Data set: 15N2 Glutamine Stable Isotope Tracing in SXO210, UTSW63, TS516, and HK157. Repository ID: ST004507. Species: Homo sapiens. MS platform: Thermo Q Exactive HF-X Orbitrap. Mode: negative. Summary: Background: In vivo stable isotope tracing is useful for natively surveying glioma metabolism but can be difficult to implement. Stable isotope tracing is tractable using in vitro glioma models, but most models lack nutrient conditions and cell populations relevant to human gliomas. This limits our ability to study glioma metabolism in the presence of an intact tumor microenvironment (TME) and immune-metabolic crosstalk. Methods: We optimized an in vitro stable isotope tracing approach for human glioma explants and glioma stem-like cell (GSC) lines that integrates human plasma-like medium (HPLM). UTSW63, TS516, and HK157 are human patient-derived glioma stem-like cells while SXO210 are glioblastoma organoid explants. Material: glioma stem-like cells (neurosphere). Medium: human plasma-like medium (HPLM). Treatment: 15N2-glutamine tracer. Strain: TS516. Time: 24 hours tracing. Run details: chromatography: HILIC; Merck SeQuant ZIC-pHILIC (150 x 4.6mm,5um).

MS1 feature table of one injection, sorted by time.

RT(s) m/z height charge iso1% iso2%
114 422.327 3.9e5 1 31 -
114 164.035 3.6e5 - - -
114 134.007 3.5e5 - - -
114 314.197 3.5e5 - - -
114 205.127 2.8e5 - - -
114 173.118 1.7e5 - - -
114 343.212 1.7e5 - - -
114 186.113 1.7e5 - - -
114 309.112 1.5e5 - - -
114 110.025 1.3e5 - - -
114 333.203 1.3e5 - - -
114 238.075 1.2e5 - - -
114 289.177 1.1e5 - - -
114 131.071 9.0e4 - - -
114 113.035 4.9e4 - - -
115 121.040 8.9e5 - - -
115 214.145 6.3e5 - - -
115 273.128 8.8e4 - - -
115 230.032 4.5e4 - - -
116 224.021 5.2e5 - - -
116 72.009 2.0e5 - - -
116 134.047 2.0e5 - - -
116 95.025 1.4e5 - - -
116 134.996 9.9e4 - - -
116 761.516 6.7e4 - - -
116 337.132 5.2e4 - - -
118 96.970 1.6e5 - - -
118 148.015 1.4e5 - - -
118 169.031 1.3e5 - - -
118 212.080 6.8e4 - - -
118 385.115 6.2e4 - - -
118 154.063 5.6e4 - - -
118 810.529 4.6e4 - - -
119 72.993 6.0e5 - - -
119 98.025 2.5e5 - - -
119 168.985 1.1e5 - - -
119 168.993 7.6e4 - - -
119 159.031 7.2e4 - - -
119 181.991 6.3e4 - - -
120 135.945 8.7e5 - - -
